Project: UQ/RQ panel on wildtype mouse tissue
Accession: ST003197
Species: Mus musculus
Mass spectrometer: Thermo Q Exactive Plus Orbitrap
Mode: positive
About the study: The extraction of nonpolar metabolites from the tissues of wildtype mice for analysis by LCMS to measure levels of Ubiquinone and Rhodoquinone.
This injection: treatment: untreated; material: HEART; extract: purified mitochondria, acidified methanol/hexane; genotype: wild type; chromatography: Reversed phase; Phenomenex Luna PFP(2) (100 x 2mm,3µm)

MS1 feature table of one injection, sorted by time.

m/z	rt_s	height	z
854.587	1	1.9e4	-
882.621	2	1.8e4	-
817.659	2	3.1e4	-
926.538	2	2.2e4	-
860.522	3	1.9e4	-
844.615	3	1.8e4	-
817.675	4	2.9e4	-
844.602	4	1.8e4	-
882.625	4	1.7e4	-
864.560	5	1.7e4	-
601.525	5	1.7e4	-
816.682	6	6.1e4	-
876.551	6	1.8e4	-
817.671	6	3.1e4	-
881.617	7	1.8e4	-
816.685	8	6.1e4	-
856.502	8	1.8e4	-
789.555	8	5.0e4	-
749.531	8	1.6e4	-
776.555	8	2.1e4	-
774.605	8	2.0e4	-
882.620	9	2.1e4	-
864.560	9	1.7e4	-
874.743	10	1.6e4	-
878.567	10	1.6e4	-
817.671	10	3.1e4	-
813.676	11	6.0e4	-
856.517	11	1.6e4	-
789.554	11	5.2e4	-
912.561	12	1.7e4	-
886.540	13	1.8e4	-
859.518	13	2.1e4	-
776.557	13	2.0e4	-
817.669	14	3.0e4	-
813.701	14	6.0e4	-
736.583	14	1.6e4	-
912.570	15	1.7e4	-
817.656	15	3.5e4	-
601.525	16	1.6e4	-
912.561	17	1.7e4	-
813.701	18	5.8e4	-
882.619	18	2.2e4	-
817.668	19	3.6e4	-
886.543	19	1.9e4	-
864.558	19	1.9e4	-
864.568	20	1.8e4	-
817.676	20	2.7e4	-
814.532	20	6.5e4	-
752.535	21	1.6e4	-
860.509	21	1.7e4	-
844.602	21	1.7e4	-
876.551	21	2.0e4	-
860.523	22	1.6e4	-
749.523	22	1.7e4	-
926.524	22	2.6e4	-
844.612	23	1.7e4	-
860.514	23	1.7e4	-
776.551	23	1.7e4	-
912.563	24	1.7e4	-
708.501	24	2.4e4	1
844.604	24	1.8e4	-
769.564	25	1.7e4	-
828.298	25	7.3e4	-
605.100	25	2.7e4	-
721.144	25	5.5e4	1
705.180	25	2.9e4	-
657.118	25	1.7e4	-
829.296	25	3.1e4	1
687.185	25	1.8e4	-
700.267	25	1.6e4	-
851.267	25	5.1e4	1
603.148	25	2.6e4	-
893.235	25	2.4e4	-
923.201	25	2.0e4	-
925.176	25	1.6e4	-
869.275	26	7.2e4	1
731.170	26	6.1e4	1
765.182	26	2.8e4	-
763.126	26	2.7e4	1
648.234	26	1.8e4	-
814.551	26	5.0e4	-
837.184	26	3.5e4	-
853.251	26	3.4e4	1
747.144	26	2.7e4	-
921.214	26	2.2e4	-
892.265	26	1.6e4	-
777.124	26	3.8e4	-
886.254	26	2.1e4	1
864.585	26	1.6e4	-
781.155	26	1.6e4	-
775.124	26	5.9e4	-
737.162	26	4.1e4	-
811.271	26	2.2e4	-
751.177	26	3.8e4	1
730.202	26	3.4e4	-
877.263	26	2.7e4	-
885.258	26	6.5e4	-
738.150	26	5.9e4	-
753.176	26	4.9e4	1
873.260	26	3.0e4	-
734.158	26	3.0e4	1
764.526	26	2.9e4	-
909.265	26	2.8e4	-
891.267	26	4.8e4	-
706.208	26	2.6e4	-
955.281	26	2.4e4	-
662.250	26	1.9e4	-
630.227	27	7.3e4	-
793.725	27	5.8e4	2
866.304	27	5.7e4	-
964.284	27	5.4e4	2
621.187	27	5.3e4	2
956.294	27	4.6e4	2
857.262	27	2.5e4	-
868.284	27	2.4e4	-
606.695	27	2.4e4	2
680.262	27	1.9e4	-
718.287	27	1.8e4	-
697.725	27	1.8e4	-
861.319	27	1.8e4	-
947.288	27	1.8e4	-
605.177	27	6.2e4	2
776.248	27	4.8e4	1
860.327	27	3.1e4	-
786.220	27	3.0e4	-
882.768	27	2.9e4	-
800.235	27	2.5e4	-
773.182	27	2.0e4	-
732.559	27	1.8e4	-
777.747	27	1.6e4	-
695.707	27	5.8e4	-
874.257	27	5.8e4	-
784.223	27	5.1e4	2
699.273	27	5.1e4	-
629.179	27	4.7e4	-
623.669	27	4.1e4	2
682.228	27	3.0e4	-
794.722	27	2.7e4	2
772.591	27	2.5e4	-
694.195	27	2.0e4	2
697.215	27	4.6e4	-
719.701	27	3.7e4	-
792.253	27	3.3e4	-
612.197	27	3.2e4	-
879.344	27	2.9e4	-
876.763	27	2.7e4	-
867.793	27	2.3e4	-
882.275	27	4.7e4	-
702.015	27	1.9e4	-
776.737	27	1.8e4	-
636.185	27	2.5e4	-
725.207	27	1.9e4	-
865.584	27	1.6e4	-
818.599	27	5.5e4	-
890.595	28	2.2e4	-
846.603	28	3.8e4	-
601.519	28	2.1e4	-
676.266	28	5.4e4	-
705.588	28	2.4e4	-
881.595	28	2.2e4	-
648.202	28	1.9e4	-
903.572	28	1.8e4	-
890.769	28	1.8e4	-
846.628	28	3.3e4	-
760.208	28	2.4e4	-
930.777	28	2.2e4	-
828.676	28	1.7e4	-
679.483	28	1.7e4	-
774.606	28	7.2e4	1
746.595	28	5.2e4	-
878.568	28	4.5e4	1
876.746	28	4.0e4	-
722.504	28	3.1e4	1
826.637	28	2.9e4	-
786.291	28	2.9e4	-
860.761	28	2.9e4	-
854.574	28	2.9e4	1
824.618	28	2.7e4	-
892.664	28	2.5e4	1
770.574	28	2.1e4	-
642.517	28	2.1e4	-
720.576	28	2.1e4	-
820.601	28	2.1e4	-
631.559	28	2.0e4	-
749.523	28	1.9e4	-
856.519	28	1.8e4	1
810.278	28	1.6e4	-
830.668	28	7.1e4	1
914.762	28	6.9e4	1
748.632	28	6.2e4	-
870.699	28	5.9e4	1
954.785	28	5.4e4	1
940.772	28	5.4e4	-
772.597	28	4.8e4	1
780.553	28	4.5e4	-
839.646	28	4.4e4	-
856.684	28	4.3e4	1
858.735	28	4.3e4	1
872.730	28	4.2e4	-
941.788	28	3.8e4	-
